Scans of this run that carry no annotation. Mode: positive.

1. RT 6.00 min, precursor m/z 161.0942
(89.045,34.96),
(100.949,30.08),
(102.044,36.35),
(117.076,29.37),
(121.062,26.56),
(121.078,38.45),
(122.067,37.06),
(127.052,36.35),
(128.059,99.32),
(129.066,29.37),
(131.046,100.00),
(133.070,32.18),
(133.103,39.16),
(144.061,32.86),
(145.064,33.57),
(146.074,47.56),
(146.095,26.56),
(161.092,37.77)

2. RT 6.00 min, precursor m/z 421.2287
(65.938,43.02),
(127.113,49.46),
(146.971,41.94),
(160.996,52.69),
(202.938,39.79),
(214.925,49.46),
(214.995,44.09),
(221.055,41.94),
(222.953,51.61),
(230.989,39.79),
(262.050,53.76),
(284.257,51.61),
(351.291,45.17),
(357.180,43.02),
(361.155,41.94),
(365.153,64.50),
(419.173,100.00),
(419.311,52.69)

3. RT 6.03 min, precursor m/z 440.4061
(88.077,12.81),
(101.051,15.55),
(102.092,32.62),
(123.118,17.38),
(147.998,14.03),
(184.174,14.94),
(233.006,13.42),
(243.133,14.94),
(283.137,13.42),
(283.262,100.00),
(284.265,39.01),
(300.283,23.47),
(313.095,14.94),
(340.318,91.75),
(341.320,57.91),
(342.328,13.11),
(352.228,14.33),
(393.308,16.16)

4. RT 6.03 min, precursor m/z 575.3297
(133.081,21.46),
(142.828,21.46),
(143.877,17.81),
(147.877,23.07),
(155.980,25.51),
(183.106,21.46),
(194.055,20.24),
(215.930,20.64),
(247.082,19.84),
(277.134,17.00),
(277.185,18.21),
(299.161,100.00),
(300.167,19.43),
(301.130,17.81),
(323.144,19.43),
(334.150,17.41),
(541.336,17.41),
(549.952,17.41)

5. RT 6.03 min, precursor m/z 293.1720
(103.052,21.08),
(109.030,26.00),
(111.044,32.28),
(133.061,23.77),
(134.057,25.56),
(153.057,100.00),
(153.093,22.42),
(162.094,23.77),
(163.037,21.52),
(174.066,22.88),
(181.046,38.11),
(191.101,37.23),
(195.103,31.40),
(200.896,21.97),
(204.905,20.18),
(209.117,38.57),
(238.119,22.42),
(293.173,25.56)

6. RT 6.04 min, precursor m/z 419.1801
(56.008,29.88),
(64.089,30.44),
(105.072,28.27),
(106.072,24.45),
(115.064,29.35),
(123.115,22.83),
(128.949,33.69),
(193.133,27.71),
(221.020,28.27),
(225.903,25.00),
(268.055,25.54),
(269.893,26.10),
(273.123,24.45),
(304.117,23.36),
(317.762,22.83),
(340.328,26.64),
(417.288,23.36),
(419.182,100.00)

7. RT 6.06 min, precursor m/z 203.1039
(96.940,32.64),
(104.077,64.31),
(115.051,46.95),
(127.050,46.95),
(145.066,100.00),
(159.080,30.62),
(172.115,46.95),
(189.112,44.90)

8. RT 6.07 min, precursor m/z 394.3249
(119.087,100.00),
(135.080,62.09),
(148.117,81.04),
(149.126,70.70),
(164.932,56.91),
(177.006,67.26),
(197.044,70.70),
(203.909,65.52),
(206.089,62.09),
(219.033,60.35),
(237.168,72.43),
(251.178,79.35),
(267.039,81.04),
(277.095,62.09),
(295.193,100.00),
(314.227,60.35),
(347.288,91.43),
(366.860,74.17)

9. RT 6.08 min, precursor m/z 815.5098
(216.062,9.72),
(243.118,8.65),
(365.142,6.36),
(386.932,8.13),
(398.858,6.71),
(455.316,8.31),
(467.303,6.18),
(475.315,6.54),
(477.074,7.78),
(479.246,6.01),
(480.244,6.89),
(507.269,7.07),
(510.349,6.18),
(534.799,7.07),
(537.417,6.36),
(594.966,7.60),
(699.424,6.36),
(815.515,100.00)

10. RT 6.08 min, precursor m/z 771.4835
(111.043,8.53),
(184.164,7.89),
(219.180,14.07),
(220.195,8.53),
(289.855,9.17),
(325.167,9.38),
(396.449,8.10),
(441.973,10.45),
(450.657,11.09),
(513.312,9.59),
(518.552,11.51),
(558.758,11.30),
(638.638,8.31),
(686.362,10.02),
(699.413,10.02),
(715.875,9.59),
(740.744,8.31),
(771.484,100.00)

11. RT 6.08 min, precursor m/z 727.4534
(100.999,14.83),
(171.059,11.99),
(184.891,13.88),
(215.089,13.24),
(226.945,12.62),
(273.163,17.35),
(289.171,15.77),
(361.190,14.83),
(425.177,12.62),
(432.869,15.77),
(477.391,23.97),
(479.215,15.14),
(487.740,14.51),
(641.336,12.62),
(656.354,15.45),
(685.455,22.08),
(722.846,12.94),
(727.459,100.00)

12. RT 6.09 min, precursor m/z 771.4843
(98.029,3.74),
(133.086,3.90),
(171.058,3.74),
(175.128,3.82),
(214.118,3.90),
(219.169,7.17),
(305.159,3.98),
(315.184,6.21),
(331.924,3.90),
(359.203,5.41),
(419.241,4.70),
(441.262,4.38),
(458.878,3.82),
(645.724,4.14),
(661.253,3.90),
(663.179,4.14),
(685.376,9.31),
(771.485,100.00)

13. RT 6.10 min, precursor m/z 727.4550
(54.938,11.23),
(171.056,6.44),
(186.084,8.08),
(228.128,6.44),
(257.131,6.29),
(273.117,6.44),
(291.831,8.53),
(331.167,12.27),
(345.180,6.74),
(345.355,6.44),
(347.155,7.34),
(356.917,6.88),
(375.190,12.88),
(391.195,12.27),
(467.148,7.04),
(479.234,7.04),
(641.363,9.28),
(727.460,100.00)

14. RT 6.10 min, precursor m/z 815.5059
(177.110,43.58),
(298.000,47.85),
(320.817,35.89),
(331.065,41.02),
(369.150,46.14),
(395.241,42.72),
(434.793,49.56),
(485.799,35.03),
(485.843,35.03),
(493.268,32.47),
(527.295,39.31),
(575.747,39.31),
(767.388,35.89),
(786.914,35.03),
(801.509,35.03),
(804.651,47.00),
(806.679,33.33),
(815.510,100.00)

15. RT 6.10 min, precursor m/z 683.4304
(155.067,8.98),
(158.965,7.96),
(227.134,8.78),
(230.113,7.96),
(236.957,8.98),
(243.118,14.89),
(262.105,9.19),
(282.181,14.70),
(287.144,9.39),
(290.913,8.37),
(329.239,9.80),
(361.292,8.16),
(370.877,8.78),
(422.816,11.02),
(425.119,9.39),
(435.212,8.37),
(679.473,8.57),
(683.428,100.00)

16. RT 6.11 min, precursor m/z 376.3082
(95.060,44.07),
(99.124,44.92),
(102.094,100.00),
(107.063,43.21),
(121.101,36.45),
(122.931,35.60),
(123.121,38.13),
(135.944,40.67),
(140.144,35.60),
(145.040,44.92),
(219.128,37.28),
(302.196,39.82),
(307.018,33.89),
(308.901,44.07),
(309.101,41.53),
(311.287,88.13),
(312.291,49.15),
(368.355,55.91)

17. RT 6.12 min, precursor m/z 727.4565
(120.986,3.43),
(155.066,3.72),
(167.164,4.23),
(171.062,4.23),
(173.068,3.94),
(184.061,4.23),
(199.094,5.54),
(214.969,3.43),
(227.149,3.65),
(232.098,3.35),
(276.121,3.35),
(331.186,4.81),
(375.189,3.57),
(423.131,3.65),
(455.172,3.94),
(641.349,6.71),
(725.401,4.16),
(727.458,100.00)

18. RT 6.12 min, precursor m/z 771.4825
(158.962,7.13),
(171.069,6.20),
(185.091,7.75),
(195.154,7.60),
(199.100,6.67),
(217.067,7.90),
(219.168,6.35),
(240.064,8.84),
(243.124,8.37),
(278.159,6.82),
(301.132,6.05),
(303.149,6.82),
(325.181,6.05),
(331.174,12.09),
(368.867,7.75),
(390.920,6.20),
(408.809,7.29),
(771.480,100.00)

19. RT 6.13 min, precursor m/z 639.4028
(127.037,7.01),
(136.071,8.81),
(157.128,7.34),
(169.078,6.52),
(171.066,15.00),
(199.094,8.65),
(227.950,7.01),
(289.147,7.01),
(315.187,8.00),
(360.010,8.81),
(391.185,12.24),
(436.754,8.00),
(511.370,7.18),
(514.801,7.18),
(520.566,9.79),
(554.306,7.18),
(586.302,6.69),
(639.403,100.00)

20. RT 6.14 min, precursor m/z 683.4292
(142.059,2.54),
(231.083,2.59),
(243.116,3.56),
(247.203,2.59),
(262.106,2.59),
(301.136,3.36),
(331.165,3.51),
(359.198,2.80),
(391.189,3.46),
(420.208,2.85),
(435.222,3.66),
(539.291,2.59),
(557.296,3.15),
(597.326,5.70),
(598.330,3.51),
(625.661,2.59),
(667.753,2.95),
(683.433,100.00)

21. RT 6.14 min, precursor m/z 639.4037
(61.945,4.34),
(100.041,4.50),
(127.915,5.14),
(152.146,4.18),
(171.061,3.70),
(174.053,4.26),
(199.094,6.74),
(210.126,4.02),
(214.115,5.86),
(271.150,7.87),
(282.980,3.78),
(287.143,7.23),
(301.139,8.59),
(311.035,3.70),
(361.193,9.40),
(553.288,15.66),
(554.292,5.30),
(639.406,100.00)

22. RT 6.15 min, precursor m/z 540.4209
(102.089,77.83),
(109.103,35.33),
(129.030,31.74),
(153.127,30.54),
(197.041,35.94),
(210.923,31.13),
(231.083,29.35),
(234.923,25.76),
(263.195,55.71),
(283.262,67.68),
(284.264,41.92),
(301.138,47.31),
(315.891,27.54),
(340.315,100.00),
(341.326,76.03),
(386.419,31.74),
(429.855,26.34),
(441.170,26.95)

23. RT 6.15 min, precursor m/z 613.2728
(117.069,14.94),
(209.117,18.86),
(220.975,15.66),
(222.918,15.66),
(228.082,19.57),
(279.053,18.15),
(287.900,14.94),
(291.246,22.78),
(301.138,52.69),
(302.151,25.98),
(335.124,100.00),
(337.114,21.35),
(344.951,16.37),
(358.184,17.08),
(361.204,16.72),
(430.239,15.66),
(430.945,16.02),
(480.309,17.80)

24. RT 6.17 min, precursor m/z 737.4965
(158.966,6.71),
(228.973,6.71),
(235.058,6.05),
(239.008,6.55),
(289.858,6.05),
(297.063,6.05),
(301.152,6.71),
(333.179,7.20),
(362.154,6.38),
(402.962,9.00),
(404.414,6.71),
(418.227,6.55),
(426.844,6.05),
(457.195,7.37),
(457.297,7.04),
(667.244,6.55),
(735.479,14.56),
(737.498,100.00)

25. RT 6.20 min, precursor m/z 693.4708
(155.064,6.98),
(243.133,6.10),
(261.033,6.68),
(279.053,6.40),
(301.146,8.43),
(356.086,6.98),
(368.275,6.68),
(407.177,6.40),
(419.187,7.56),
(419.200,6.98),
(487.489,6.68),
(511.676,8.14),
(547.112,7.56),
(611.596,6.10),
(650.873,6.40),
(661.212,6.83),
(691.452,6.98),
(693.474,100.00)

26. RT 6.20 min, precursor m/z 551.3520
(111.043,6.36),
(155.067,3.49),
(156.079,5.20),
(186.087,6.13),
(199.095,3.65),
(214.062,4.03),
(243.120,4.42),
(244.131,4.03),
(271.153,3.57),
(341.239,3.65),
(351.017,4.35),
(430.838,3.57),
(432.281,3.65),
(465.246,16.14),
(466.247,7.06),
(489.848,3.57),
(511.869,4.58),
(551.352,100.00)

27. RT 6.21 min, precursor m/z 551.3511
(95.010,2.69),
(117.957,3.59),
(127.035,3.35),
(127.956,2.74),
(142.061,3.78),
(156.071,3.40),
(171.060,6.33),
(173.053,2.69),
(185.084,4.44),
(186.081,4.25),
(199.090,6.28),
(218.076,4.06),
(287.148,3.63),
(331.176,4.01),
(465.245,12.08),
(466.246,3.87),
(479.249,4.01),
(551.352,100.00)

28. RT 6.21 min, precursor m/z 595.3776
(126.069,4.21),
(139.074,4.65),
(155.061,3.63),
(171.061,3.78),
(186.085,5.88),
(201.935,4.14),
(236.173,3.56),
(243.123,3.78),
(287.144,4.79),
(386.196,3.41),
(426.420,4.43),
(509.266,6.25),
(509.315,4.79),
(513.365,3.92),
(550.568,3.78),
(557.309,3.92),
(586.740,3.78),
(595.381,100.00)

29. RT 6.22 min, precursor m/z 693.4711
(76.068,20.00),
(200.138,15.44),
(264.294,16.85),
(288.929,13.68),
(292.065,15.44),
(301.143,14.04),
(315.074,12.99),
(360.327,16.49),
(364.195,14.04),
(382.018,13.68),
(480.535,15.44),
(480.714,14.04),
(547.289,13.33),
(577.348,13.68),
(609.118,13.33),
(611.173,14.04),
(655.752,17.19),
(693.469,100.00)

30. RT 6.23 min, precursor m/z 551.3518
(121.953,4.23),
(125.057,3.49),
(127.037,4.29),
(142.059,3.92),
(156.075,4.66),
(169.011,4.48),
(171.061,5.21),
(187.079,3.43),
(188.066,4.54),
(199.092,12.88),
(215.090,3.68),
(219.080,3.80),
(243.120,5.27),
(250.075,3.49),
(287.145,7.05),
(445.415,3.43),
(465.235,10.85),
(551.351,100.00)

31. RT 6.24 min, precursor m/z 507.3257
(107.093,3.41),
(112.048,3.49),
(138.891,3.41),
(140.967,3.87),
(142.061,6.90),
(171.064,16.31),
(183.098,3.87),
(243.115,3.87),
(259.125,3.72),
(264.139,3.72),
(293.874,4.48),
(300.107,5.16),
(315.329,3.72),
(420.816,3.95),
(421.214,10.09),
(422.219,6.83),
(505.341,4.55),
(507.327,100.00)

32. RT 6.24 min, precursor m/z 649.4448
(133.067,13.64),
(134.093,12.21),
(284.086,10.51),
(370.202,12.21),
(376.243,11.36),
(385.176,9.94),
(401.206,10.51),
(419.180,13.35),
(443.238,9.94),
(469.034,10.80),
(494.790,10.80),
(497.103,10.80),
(506.771,10.80),
(534.831,10.80),
(537.753,10.51),
(627.569,11.65),
(631.499,15.05),
(649.449,100.00)

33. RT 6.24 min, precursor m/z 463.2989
(127.038,9.99),
(129.986,8.09),
(138.057,8.95),
(154.175,8.61),
(156.069,7.57),
(161.059,8.09),
(171.065,7.40),
(186.083,8.61),
(199.111,9.64),
(215.103,8.26),
(258.160,7.40),
(295.203,10.50),
(307.008,11.88),
(331.228,7.92),
(377.182,8.26),
(403.818,7.57),
(461.328,11.53),
(463.302,100.00)

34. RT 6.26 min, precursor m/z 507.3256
(155.067,6.93),
(158.083,6.06),
(164.074,5.74),
(171.054,5.19),
(180.123,5.63),
(238.949,5.30),
(243.128,5.52),
(262.100,6.27),
(262.850,4.65),
(298.072,4.98),
(315.792,5.09),
(421.226,9.31),
(428.272,5.41),
(447.952,5.84),
(470.363,6.93),
(490.914,5.30),
(505.346,4.87),
(507.325,100.00)

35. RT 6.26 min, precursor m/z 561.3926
(234.250,2.69),
(302.691,2.85),
(315.198,3.02),
(354.682,3.62),
(393.223,2.53),
(397.321,2.42),
(408.021,2.69),
(413.373,2.58),
(416.780,2.31),
(450.217,2.53),
(451.950,2.80),
(467.389,2.42),
(482.466,3.02),
(506.327,2.36),
(541.378,2.58),
(547.397,2.36),
(559.345,2.53),
(561.395,100.00)

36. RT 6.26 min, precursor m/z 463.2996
(105.072,5.80),
(112.052,5.13),
(128.044,5.24),
(171.062,5.80),
(186.089,5.80),
(191.151,5.69),
(195.101,5.02),
(199.092,5.24),
(200.104,6.58),
(215.089,10.48),
(288.910,5.58),
(289.134,5.24),
(324.668,6.02),
(337.153,7.69),
(377.194,7.24),
(381.174,5.35),
(421.315,6.46),
(463.300,100.00)

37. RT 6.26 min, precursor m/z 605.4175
(175.033,13.01),
(176.890,12.72),
(187.872,14.20),
(233.763,15.98),
(261.068,14.79),
(277.940,13.01),
(295.850,13.90),
(301.139,14.20),
(311.192,18.64),
(312.180,13.90),
(315.190,100.00),
(316.194,18.93),
(379.172,15.69),
(413.171,14.50),
(430.817,14.20),
(455.201,13.90),
(563.803,14.50),
(605.418,91.11)

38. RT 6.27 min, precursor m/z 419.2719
(127.030,10.17),
(129.055,11.94),
(142.976,11.72),
(146.978,9.52),
(155.069,13.27),
(172.018,11.29),
(182.105,9.74),
(200.138,11.72),
(219.183,11.72),
(255.124,12.17),
(282.170,9.07),
(293.134,14.38),
(312.145,9.95),
(325.171,9.74),
(339.814,8.63),
(367.176,8.85),
(400.306,12.17),
(419.273,100.00)

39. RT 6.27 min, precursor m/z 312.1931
(77.049,31.32),
(97.111,30.00),
(107.049,100.00),
(147.072,28.00),
(149.048,27.34),
(151.121,32.01),
(173.090,58.64),
(180.086,33.33),
(181.086,29.32),
(183.106,28.66),
(183.931,32.67),
(217.064,34.67),
(219.170,43.33),
(221.180,28.00),
(251.065,28.66),
(259.081,29.32),
(295.159,26.66),
(307.153,61.33)

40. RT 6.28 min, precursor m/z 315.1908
(103.056,58.74),
(105.070,47.41),
(126.956,45.36),
(132.054,42.26),
(156.886,49.49),
(180.067,57.71),
(192.892,50.54),
(194.907,60.84),
(196.073,47.41),
(203.134,44.34),
(219.183,63.92),
(233.057,43.31),
(244.087,49.49),
(251.049,55.66),
(260.058,100.00),
(268.019,47.41),
(290.910,45.36),
(309.142,45.36)

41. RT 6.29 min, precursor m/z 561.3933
(107.085,9.74),
(133.976,9.01),
(156.986,7.35),
(201.045,7.90),
(228.064,9.38),
(258.928,7.35),
(260.047,11.40),
(293.131,7.17),
(302.158,6.80),
(382.847,11.77),
(423.134,6.80),
(454.921,8.64),
(490.941,8.09),
(537.698,6.80),
(547.322,6.98),
(559.317,8.83),
(559.435,8.45),
(561.393,100.00)

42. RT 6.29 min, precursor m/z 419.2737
(47.047,6.47),
(122.870,7.96),
(157.960,7.46),
(174.129,6.14),
(208.212,6.63),
(226.992,6.80),
(244.140,6.63),
(257.019,8.29),
(260.137,6.47),
(267.088,8.29),
(268.788,6.80),
(293.127,19.40),
(294.844,7.46),
(294.988,7.79),
(303.135,7.96),
(322.226,6.96),
(356.225,9.95),
(419.274,100.00)

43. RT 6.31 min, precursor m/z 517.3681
(116.059,5.43),
(129.072,5.55),
(131.085,15.93),
(133.072,6.92),
(133.095,6.30),
(135.165,5.68),
(137.025,5.80),
(150.071,5.68),
(150.098,5.68),
(163.058,12.96),
(164.064,13.83),
(199.038,5.93),
(241.826,5.43),
(253.046,6.79),
(268.873,5.43),
(274.853,6.54),
(412.362,6.17),
(517.366,100.00)

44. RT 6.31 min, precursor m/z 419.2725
(95.085,28.42),
(112.092,24.05),
(139.111,15.30),
(170.066,19.13),
(204.882,23.50),
(205.978,14.76),
(224.120,32.79),
(230.814,18.58),
(292.954,18.03),
(293.133,19.68),
(294.147,28.42),
(304.863,21.86),
(311.843,22.40),
(315.191,16.39),
(381.680,21.31),
(417.247,23.50),
(417.312,19.68),
(419.275,100.00)

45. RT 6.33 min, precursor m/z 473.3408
(70.904,9.19),
(82.080,8.11),
(109.092,8.47),
(136.067,8.47),
(174.060,9.91),
(205.130,9.19),
(214.922,9.01),
(227.208,10.27),
(237.048,7.93),
(254.165,8.11),
(306.157,8.65),
(335.312,8.47),
(340.210,8.11),
(358.241,8.65),
(367.168,9.19),
(376.741,8.47),
(417.231,7.93),
(473.345,100.00)

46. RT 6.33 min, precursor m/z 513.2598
(91.051,16.53),
(115.055,27.83),
(116.062,47.39),
(117.066,15.43),
(131.085,100.00),
(132.087,21.22),
(163.056,90.38),
(164.061,24.79),
(165.070,19.01),
(169.091,18.18),
(179.139,15.43),
(190.074,34.16),
(195.068,16.25),
(212.000,17.63),
(251.047,18.74),
(272.052,16.25),
(351.772,15.43),
(513.264,15.43)

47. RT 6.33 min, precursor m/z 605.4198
(129.990,9.55),
(130.886,7.64),
(133.063,8.07),
(164.156,8.70),
(267.127,9.34),
(268.120,7.64),
(271.081,7.64),
(301.140,9.98),
(305.245,9.98),
(341.960,7.64),
(440.288,8.28),
(445.650,12.32),
(461.264,9.13),
(466.885,9.55),
(467.371,8.28),
(512.329,8.28),
(582.438,9.98),
(605.423,100.00)

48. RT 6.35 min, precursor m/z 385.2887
(89.976,9.19),
(95.081,11.60),
(134.098,9.41),
(137.884,14.66),
(161.912,9.84),
(211.858,9.84),
(217.110,9.84),
(264.071,8.97),
(264.922,10.50),
(306.934,7.00),
(311.290,8.31),
(323.160,9.41),
(340.265,11.16),
(356.330,9.19),
(357.236,7.00),
(359.108,10.94),
(383.692,7.00),
(385.290,100.00)

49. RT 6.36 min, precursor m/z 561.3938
(223.227,10.08),
(245.885,7.37),
(263.841,11.43),
(264.103,8.53),
(284.321,7.37),
(321.983,7.95),
(329.083,8.53),
(334.918,8.33),
(337.224,7.75),
(364.834,7.37),
(407.824,8.33),
(424.483,10.08),
(435.270,8.53),
(440.748,10.27),
(459.731,7.37),
(463.263,9.88),
(559.512,11.82),
(561.398,100.00)

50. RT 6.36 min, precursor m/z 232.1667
(58.986,10.76),
(105.067,11.18),
(129.070,12.45),
(141.069,9.92),
(143.083,10.13),
(144.081,16.88),
(145.088,11.18),
(148.081,9.70),
(158.101,12.66),
(184.108,11.18),
(184.899,9.92),
(187.103,11.82),
(202.123,28.49),
(203.153,11.60),
(216.135,40.09),
(217.144,43.24),
(230.149,10.55),
(232.167,100.00)

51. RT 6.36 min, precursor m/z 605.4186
(129.988,60.40),
(179.136,36.45),
(186.888,37.50),
(229.106,40.62),
(254.003,40.62),
(267.157,48.95),
(291.222,47.92),
(300.997,47.92),
(302.145,51.03),
(335.224,38.55),
(338.820,35.42),
(345.865,41.67),
(354.877,48.95),
(389.308,35.42),
(399.283,48.95),
(563.396,44.80),
(603.477,44.80),
(605.419,100.00)

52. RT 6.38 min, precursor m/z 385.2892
(122.070,25.88),
(123.046,24.88),
(124.111,18.27),
(134.105,18.27),
(143.090,26.39),
(166.159,27.93),
(177.160,19.29),
(229.067,19.80),
(249.019,18.79),
(277.115,19.29),
(278.146,22.34),
(298.131,26.90),
(298.262,20.30),
(311.278,23.35),
(313.191,18.79),
(345.362,19.80),
(369.345,18.27),
(385.288,100.00)

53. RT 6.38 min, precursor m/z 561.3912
(131.993,14.48),
(142.843,13.79),
(155.069,17.59),
(158.932,17.93),
(159.153,13.79),
(220.890,14.48),
(221.023,15.52),
(247.733,17.24),
(257.198,15.17),
(261.033,15.17),
(275.120,16.89),
(305.006,18.27),
(326.160,15.86),
(355.737,14.14),
(358.072,13.10),
(457.213,16.89),
(495.486,21.73),
(561.393,100.00)

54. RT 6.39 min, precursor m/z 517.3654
(123.117,10.88),
(132.087,9.17),
(135.029,8.10),
(161.130,8.53),
(200.084,8.10),
(217.061,9.81),
(225.894,8.53),
(290.924,7.46),
(313.191,10.02),
(325.178,11.09),
(349.108,7.46),
(358.841,11.30),
(401.123,9.38),
(426.096,7.04),
(446.736,7.89),
(496.394,7.46),
(515.352,6.82),
(517.372,100.00)

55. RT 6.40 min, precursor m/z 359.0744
(121.107,3.31),
(159.043,6.57),
(191.060,3.52),
(209.068,3.95),
(211.061,4.49),
(231.066,4.22),
(239.060,3.52),
(241.060,3.95),
(249.063,4.17),
(259.069,12.49),
(260.068,4.27),
(264.049,25.10),
(265.061,5.18),
(279.072,100.00),
(280.075,21.68),
(297.087,14.20),
(298.085,4.22),
(359.073,10.52)

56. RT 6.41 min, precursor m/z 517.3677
(123.115,19.93),
(149.119,13.75),
(160.911,15.12),
(195.051,13.06),
(216.112,17.19),
(275.061,15.81),
(294.103,17.19),
(324.166,16.83),
(343.238,16.15),
(353.132,19.24),
(361.356,14.43),
(371.157,14.09),
(381.170,15.12),
(407.985,18.21),
(435.320,13.06),
(454.416,15.47),
(476.317,15.81),
(517.374,100.00)

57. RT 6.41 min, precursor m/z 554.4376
(102.090,32.84),
(109.003,14.53),
(112.869,9.89),
(123.116,41.67),
(128.105,18.53),
(214.121,10.31),
(248.893,11.37),
(283.261,54.30),
(284.263,31.37),
(301.153,10.95),
(340.008,11.37),
(340.321,100.00),
(341.324,47.36),
(342.785,9.47),
(366.334,12.63),
(369.705,10.11),
(414.674,10.53),
(467.518,10.31)

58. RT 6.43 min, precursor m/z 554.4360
(45.903,12.93),
(102.091,13.21),
(115.036,20.79),
(123.116,35.11),
(124.066,16.30),
(221.135,15.73),
(239.238,13.21),
(283.117,17.42),
(283.264,93.55),
(328.318,13.49),
(340.324,100.00),
(350.891,12.36),
(366.320,14.89),
(366.346,12.36),
(393.075,12.65),
(424.753,12.65),
(439.153,14.89),
(552.447,13.49)

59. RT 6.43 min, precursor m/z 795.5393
(107.964,6.11),
(123.128,6.82),
(135.012,6.54),
(210.984,5.82),
(301.135,6.39),
(325.202,8.10),
(349.185,5.97),
(350.180,5.40),
(372.173,5.54),
(374.955,7.53),
(443.153,5.40),
(478.160,5.40),
(545.884,7.24),
(549.741,5.97),
(598.685,6.39),
(746.768,6.39),
(793.517,7.67),
(795.541,100.00)

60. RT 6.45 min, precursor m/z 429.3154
(109.097,8.95),
(178.062,9.95),
(212.992,15.42),
(232.174,9.20),
(248.196,9.95),
(273.136,8.21),
(274.137,10.94),
(274.846,10.20),
(285.238,9.45),
(298.185,8.21),
(313.162,8.95),
(327.889,9.70),
(344.131,9.20),
(352.197,8.70),
(369.197,10.94),
(377.951,10.45),
(427.374,9.45),
(429.319,100.00)

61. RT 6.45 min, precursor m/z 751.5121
(135.000,5.33),
(219.168,4.62),
(228.112,3.73),
(260.959,4.97),
(358.939,3.38),
(369.341,3.64),
(401.992,4.35),
(451.163,3.46),
(455.745,3.46),
(522.365,3.73),
(548.883,4.17),
(599.406,3.46),
(601.205,4.00),
(667.151,3.73),
(684.344,4.17),
(685.131,3.46),
(711.364,6.22),
(751.515,100.00)

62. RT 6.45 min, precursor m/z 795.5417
(293.138,18.21),
(386.767,14.23),
(389.916,13.90),
(391.049,11.26),
(403.214,19.87),
(445.318,15.23),
(472.143,14.23),
(507.295,13.57),
(546.679,12.25),
(551.427,13.24),
(553.771,13.24),
(554.474,14.23),
(599.230,11.92),
(666.437,16.55),
(686.481,12.92),
(700.834,15.89),
(793.470,12.25),
(795.548,100.00)

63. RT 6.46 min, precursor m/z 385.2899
(84.948,14.83),
(116.104,13.09),
(123.121,11.05),
(227.103,11.92),
(231.059,11.63),
(238.885,10.75),
(273.060,12.50),
(274.111,13.95),
(278.102,13.09),
(315.873,11.92),
(322.026,14.25),
(340.305,12.79),
(343.205,10.75),
(355.177,10.75),
(358.128,13.09),
(369.345,11.92),
(383.166,11.63),
(385.288,100.00)

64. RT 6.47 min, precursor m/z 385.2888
(93.967,13.43),
(116.106,16.44),
(123.115,14.77),
(219.145,18.46),
(234.152,14.10),
(237.144,15.10),
(245.186,13.43),
(250.907,12.41),
(294.134,13.76),
(295.196,14.77),
(297.200,13.76),
(302.885,12.41),
(303.107,18.12),
(317.847,13.76),
(341.243,17.79),
(368.348,12.76),
(376.267,13.76),
(385.293,100.00)

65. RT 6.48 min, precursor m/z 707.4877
(327.169,2.21),
(351.205,2.45),
(366.219,2.80),
(394.873,3.32),
(417.304,2.68),
(431.760,2.68),
(481.378,2.33),
(520.407,2.62),
(525.304,2.80),
(553.908,2.27),
(567.220,2.27),
(573.771,2.68),
(574.477,2.33),
(649.143,2.91),
(650.401,2.21),
(688.188,2.21),
(704.501,3.03),
(707.488,100.00)

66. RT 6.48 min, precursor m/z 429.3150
(90.981,37.50),
(107.083,25.66),
(119.087,27.64),
(122.055,37.50),
(145.018,24.34),
(160.971,37.50),
(175.160,31.57),
(209.895,26.32),
(226.118,25.66),
(237.012,25.00),
(267.081,32.23),
(309.202,25.00),
(312.085,36.84),
(343.227,26.32),
(346.180,26.98),
(388.029,25.00),
(400.294,27.64),
(429.314,100.00)

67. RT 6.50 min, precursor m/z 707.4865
(155.071,3.27),
(184.893,3.93),
(209.106,4.00),
(266.197,3.64),
(280.238,3.27),
(338.315,3.05),
(341.246,3.05),
(358.878,3.49),
(404.022,3.27),
(419.085,3.85),
(419.181,5.09),
(425.229,3.34),
(460.922,4.51),
(506.610,4.51),
(509.760,3.42),
(525.290,3.05),
(638.723,3.13),
(707.488,100.00)

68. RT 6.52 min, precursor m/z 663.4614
(175.094,1.71),
(260.866,2.28),
(278.199,1.82),
(310.213,2.09),
(311.351,1.67),
(388.844,1.75),
(398.885,1.78),
(400.345,1.78),
(449.942,1.75),
(469.137,1.59),
(481.278,2.05),
(482.271,3.34),
(485.333,1.82),
(495.816,1.75),
(610.031,1.63),
(628.511,1.75),
(661.160,1.97),
(663.465,100.00)

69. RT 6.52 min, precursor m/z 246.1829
(96.971,13.28),
(109.026,13.01),
(111.976,14.64),
(114.950,12.73),
(135.102,12.73),
(141.904,14.64),
(144.101,14.64),
(148.032,13.01),
(172.114,17.61),
(214.123,18.43),
(215.129,13.28),
(216.138,46.07),
(230.095,13.55),
(230.151,70.75),
(231.158,84.03),
(232.249,15.72),
(244.204,14.09),
(246.185,100.00)

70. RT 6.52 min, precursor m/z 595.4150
(117.092,11.48),
(132.989,10.21),
(133.086,10.71),
(135.003,11.22),
(150.029,11.74),
(210.874,11.22),
(225.041,11.99),
(252.270,10.46),
(261.194,11.74),
(267.185,10.71),
(307.950,10.97),
(309.203,100.00),
(310.202,32.91),
(311.198,11.74),
(333.194,12.50),
(421.134,13.27),
(487.124,10.46),
(570.785,12.50)

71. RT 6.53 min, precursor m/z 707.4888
(164.917,29.37),
(197.978,38.09),
(258.099,26.98),
(269.137,34.91),
(355.098,28.56),
(360.936,32.54),
(368.351,30.96),
(375.163,26.98),
(377.174,34.91),
(385.237,43.65),
(402.231,38.09),
(425.332,27.78),
(465.355,26.98),
(478.169,29.37),
(571.927,36.50),
(619.304,31.74),
(707.482,100.00),
(707.496,85.69)

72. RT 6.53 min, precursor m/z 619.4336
(132.980,3.01),
(159.118,2.35),
(190.016,2.25),
(327.777,2.15),
(342.832,2.66),
(353.296,2.40),
(364.119,2.55),
(403.234,2.15),
(420.028,2.71),
(437.228,3.47),
(472.129,2.91),
(503.255,2.35),
(554.502,2.20),
(588.028,2.35),
(609.329,2.35),
(616.656,2.60),
(617.326,3.37),
(619.438,100.00)

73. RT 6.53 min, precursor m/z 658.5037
(133.081,85.99),
(177.107,70.17),
(256.129,77.20),
(279.199,78.96),
(288.913,77.20),
(309.196,100.00),
(311.305,94.73),
(333.056,71.92),
(339.835,70.17),
(368.347,82.47),
(377.062,82.47),
(410.226,77.20),
(455.783,100.00),
(457.207,80.71),
(492.790,89.45),
(500.405,82.47),
(530.443,80.71),
(624.307,80.71)

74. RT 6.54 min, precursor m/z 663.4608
(142.938,8.00),
(158.967,11.00),
(163.038,8.00),
(175.123,8.80),
(185.145,8.40),
(222.208,10.20),
(271.153,10.60),
(329.251,7.80),
(330.254,9.60),
(377.162,8.40),
(380.999,10.40),
(407.277,9.20),
(476.773,8.40),
(481.268,8.60),
(497.276,8.60),
(605.404,9.00),
(661.380,9.20),
(663.462,100.00)

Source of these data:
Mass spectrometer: maXis
This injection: extract: methanol; dose: 10 µM; run type: standard
Dataset: NIH Pharmacologically Active Library
